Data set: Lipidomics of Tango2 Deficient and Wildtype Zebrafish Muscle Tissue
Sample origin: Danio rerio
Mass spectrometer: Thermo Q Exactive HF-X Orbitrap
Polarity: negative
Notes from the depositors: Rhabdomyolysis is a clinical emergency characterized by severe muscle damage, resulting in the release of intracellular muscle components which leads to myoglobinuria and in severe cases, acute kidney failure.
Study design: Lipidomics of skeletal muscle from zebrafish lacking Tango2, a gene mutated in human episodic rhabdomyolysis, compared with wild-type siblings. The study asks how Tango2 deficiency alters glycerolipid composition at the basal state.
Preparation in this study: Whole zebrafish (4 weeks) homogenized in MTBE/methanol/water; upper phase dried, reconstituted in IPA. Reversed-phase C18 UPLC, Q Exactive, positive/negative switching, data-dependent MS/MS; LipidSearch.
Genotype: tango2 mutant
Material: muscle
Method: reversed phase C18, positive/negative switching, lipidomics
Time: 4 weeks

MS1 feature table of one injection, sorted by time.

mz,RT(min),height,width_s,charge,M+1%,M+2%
216.9887,17.11,2.4e5,58,-,-,-
365.0028,17.11,2.2e5,15,-,-,-
232.9841,17.11,1.8e5,15,-,-,-
702.5165,17.11,1.6e5,11,-,-,-
863.5557,17.14,7.7e5,29,-,-,-
863.6147,17.14,5.1e5,24,-,-,-
796.0850,17.14,3.1e5,52,-,-,-
1666.9624,17.14,2.5e5,22,-,-,-
264.9906,17.14,1.7e5,11,-,-,-
1017.8410,17.16,2.3e5,15,-,-,-
793.0694,17.16,2.1e5,8,-,-,-
673.4839,17.18,3.2e5,64,-,-,-
910.1426,17.18,2.5e5,23,-,-,-
540.7894,17.23,3.0e5,78,-,-,-
361.0090,17.23,2.2e5,8,-,-,-
248.9957,17.23,2.0e5,34,-,-,-
305.0024,17.23,1.8e5,26,-,-,-
303.0056,17.25,2.3e5,18,-,-,-
346.9934,17.25,1.9e5,17,-,-,-
420.9901,17.28,2.4e5,35,-,-,-
1478.0118,17.28,2.2e5,13,-,-,-
263.7723,17.28,2.1e5,23,-,-,-
248.9733,17.28,2.0e5,8,-,-,-
232.9315,17.28,1.7e5,21,-,-,-
553.8406,17.30,7.2e5,144,-,-,-
914.9756,17.30,2.8e5,21,-,-,-
790.5439,17.30,2.5e5,15,-,-,-
735.5839,17.32,4.5e5,172,-,-,-
301.6740,17.32,4.5e5,33,-,-,-
434.0260,17.32,2.6e5,103,-,-,-
899.9576,17.32,2.4e5,17,-,-,-
352.8538,17.32,1.5e5,21,-,-,-
863.5041,17.34,8.5e5,28,-,-,-
332.1129,17.34,2.7e5,14,-,-,-
465.7872,17.34,2.2e5,18,-,-,-
358.9936,17.34,2.0e5,6,-,-,-
323.0123,17.34,1.8e5,11,-,-,-
218.9035,17.37,6.6e5,21,-,-,-
390.8705,17.37,3.0e5,40,-,-,-
532.7999,17.37,2.9e5,20,-,-,-
851.1057,17.37,2.9e5,19,-,-,-
396.8786,17.37,2.2e5,20,-,-,-
218.8994,17.39,6.6e5,21,-,-,-
1075.0770,17.39,3.6e5,112,-,-,-
496.1029,17.39,2.7e5,41,-,-,-
341.1089,17.39,2.2e5,11,-,-,-
217.8655,17.39,1.6e5,11,-,-,-
913.9730,17.41,3.5e5,16,-,-,-
599.0497,17.41,2.5e5,14,-,-,-
201.9405,17.44,3.8e5,44,-,-,-
701.5139,17.44,3.6e5,66,-,-,-
248.9958,17.44,2.9e5,12,-,-,-
446.1032,17.44,2.5e5,10,-,-,-
283.9452,17.44,1.9e5,14,-,-,-
228.9693,17.44,1.9e5,13,-,-,-
266.9862,17.44,1.8e5,13,-,-,-
1566.9711,17.46,3.4e5,7,-,-,-
261.7751,17.46,2.7e5,62,-,-,-
493.1116,17.46,2.2e5,13,-,-,-
444.1059,17.46,2.1e5,17,-,-,-
554.8411,17.49,3.0e5,134,-,-,-
206.9422,17.49,2.8e5,69,-,-,-
416.0750,17.49,2.2e5,11,-,-,-
540.0363,17.49,2.1e5,17,-,-,-
324.9902,17.51,1.8e5,15,-,-,-
863.5302,17.54,1.2e6,7,-,-,-
494.1064,17.54,6.6e5,29,-,-,-
225.7982,17.54,5.3e5,17,-,-,-
862.5276,17.54,2.8e5,16,-,-,-
223.8389,17.54,2.1e5,15,-,-,-
219.8916,17.54,1.9e5,10,-,-,-
204.9401,17.56,5.8e5,107,-,-,-
284.9963,17.56,2.0e5,16,-,-,-
385.0099,17.56,1.8e5,19,-,-,-
835.5356,17.58,5.1e5,71,-,-,-
878.0793,17.58,2.6e5,12,-,-,-
545.1729,17.63,2.6e5,16,-,-,-
921.1719,17.63,2.1e5,7,-,-,-
218.8960,17.66,4.7e5,22,-,-,-
232.9315,17.66,3.1e5,21,-,-,-
332.9966,17.66,1.9e5,12,-,-,-
863.6054,17.68,4.5e5,9,-,-,-
412.8522,17.68,3.3e5,45,-,-,-
341.0030,17.68,3.1e5,9,-,-,-
341.1086,17.68,2.2e5,9,-,-,-
1466.9758,17.71,2.9e5,16,-,-,-
861.0545,17.71,2.7e5,18,-,-,-
837.5512,17.73,2.5e5,39,-,-,-
539.0310,17.73,2.2e5,12,-,-,-
863.5498,17.76,1.0e6,10,1,30,-
501.0151,17.76,3.1e5,25,-,-,-
235.9259,17.76,2.5e5,31,-,-,-
352.8536,17.76,2.2e5,7,-,-,-
834.5307,17.78,8.8e5,44,-,-,-
299.9189,17.80,3.8e5,28,-,-,-
610.2068,17.80,2.8e5,12,-,-,-
332.1128,17.80,2.6e5,35,-,-,-
906.1887,17.80,2.6e5,13,-,-,-
837.0922,17.80,2.5e5,57,-,-,-
669.0512,17.83,2.6e5,24,-,-,-
440.9963,17.88,2.8e5,21,-,-,-
612.0392,17.90,2.4e5,23,-,-,-
813.0722,17.93,3.1e5,61,-,-,-
539.0314,17.95,2.2e5,16,-,-,-
218.8933,17.95,1.9e5,12,-,-,-
201.8017,17.98,4.9e5,7,-,-,-
217.8654,17.98,2.7e5,10,-,-,-
332.9972,17.98,2.7e5,9,-,-,-
411.0056,17.98,2.5e5,6,-,-,-
862.5858,18.00,8.4e5,19,1,40,-
434.0260,18.00,2.5e5,45,-,-,-
385.0088,18.00,2.4e5,38,-,-,-
266.9862,18.00,2.0e5,15,-,-,-
863.5281,18.03,1.3e6,25,1,30,-
209.8336,18.03,2.3e5,13,-,-,-
491.0490,18.03,2.1e5,32,-,-,-
320.9962,18.03,2.0e5,27,-,-,-
910.1435,18.05,3.2e5,16,-,-,-
395.0106,18.05,1.9e5,7,-,-,-
830.5945,18.07,4.5e5,22,-,-,-
218.9081,18.07,4.3e5,10,-,-,-
800.5472,18.07,3.5e5,29,-,-,-
494.1068,18.07,2.5e5,16,-,-,-
862.5279,18.10,4.1e5,25,-,-,-
673.4837,18.12,3.1e5,51,-,-,-
420.9903,18.12,2.2e5,27,-,-,-
861.5990,18.15,2.4e5,17,-,-,-
742.5397,18.17,4.8e5,22,-,-,-
832.6103,18.17,3.0e5,20,-,-,-
804.5785,18.24,1.2e6,26,1,74,-
790.5420,18.24,8.7e5,27,-,-,-
744.5579,18.24,8.4e5,19,-,-,-
778.5618,18.24,3.7e5,32,-,-,-
501.0151,18.24,2.8e5,10,-,-,-
219.8402,18.24,1.5e5,13,-,-,-
766.5419,18.27,3.8e5,32,-,-,-
762.5090,18.27,2.6e5,23,-,-,-
225.8972,18.27,1.3e5,9,-,-,-
852.5756,18.29,3.8e5,24,-,-,-
824.5465,18.29,3.8e5,13,-,-,-
828.5776,18.29,3.6e5,27,-,-,-
718.5398,18.29,2.5e5,13,-,-,-
228.9691,18.29,2.1e5,10,-,-,-
249.9778,18.29,1.5e5,17,-,-,-
802.5634,18.31,5.1e5,38,1,54,-
850.5643,18.34,7.0e5,19,1,38,-
764.5246,18.34,4.8e5,26,-,-,-
826.5610,18.34,4.6e5,33,-,-,-
745.5617,18.34,3.4e5,20,-,-,-
861.6212,18.34,3.1e5,19,-,-,-
791.5462,18.36,3.2e5,26,-,-,-
863.5276,18.38,1.3e6,16,-,-,-
862.5283,18.38,3.8e5,20,-,-,-
432.1237,18.38,3.1e5,38,-,-,-
332.9968,18.38,1.3e5,7,-,-,-
301.6881,18.41,3.8e5,15,-,-,-
765.5265,18.41,2.4e5,13,-,-,-
877.0865,18.41,2.3e5,15,-,-,-
863.6173,18.43,4.3e5,16,-,-,-
218.8985,18.46,6.3e5,9,-,-,-
895.1351,18.46,2.4e5,13,-,-,-
440.9960,18.46,2.3e5,18,-,-,-
344.9961,18.46,1.7e5,13,-,-,-
862.6368,18.48,6.1e5,16,-,-,-
415.0168,18.48,2.4e5,42,-,-,-
669.0512,18.51,3.1e5,35,-,-,-
218.9033,18.55,4.6e5,10,-,-,-
1666.9615,18.58,2.8e5,15,-,-,-
245.0795,18.58,2.1e5,37,-,-,-
216.9887,18.58,1.5e5,27,-,-,-
851.1059,18.60,2.5e5,56,-,-,-
813.0721,18.63,3.0e5,46,-,-,-
217.8654,18.63,3.0e5,25,-,-,-
332.1129,18.63,2.5e5,10,-,-,-
325.1844,18.63,2.2e5,41,-,-,-
861.0559,18.65,3.5e5,52,-,-,-
863.5594,18.68,5.6e5,15,-,-,-
235.9258,18.68,1.8e5,10,-,-,-
228.9692,18.70,2.2e5,19,-,-,-
541.0266,18.73,1.5e5,7,-,-,-
461.0025,18.75,3.1e5,63,-,-,-
862.5165,18.75,2.3e5,10,-,-,-
382.1371,18.75,1.7e5,12,-,-,-
203.8316,18.78,2.4e5,21,-,-,-
301.6744,18.80,3.3e5,19,-,-,-
332.1131,18.83,2.5e5,10,-,-,-
863.5095,18.85,1.0e6,13,-,-,-
863.5905,18.85,4.3e5,16,-,-,-
1666.9594,18.88,2.8e5,10,-,-,-
325.1844,18.88,2.2e5,9,-,-,-
320.9964,18.88,2.0e5,13,-,-,-
218.8977,18.90,6.9e5,21,-,-,-
201.8347,18.90,2.5e5,71,-,-,-
864.5193,18.93,4.0e5,25,-,-,-
266.1513,18.97,2.0e5,13,-,-,-
415.0163,19.02,1.9e5,15,-,-,-
895.1361,19.05,2.6e5,15,-,-,-
218.9000,19.07,6.4e5,15,-,-,-
863.6270,19.07,3.1e5,12,-,-,-
910.1425,19.07,2.5e5,41,-,-,-
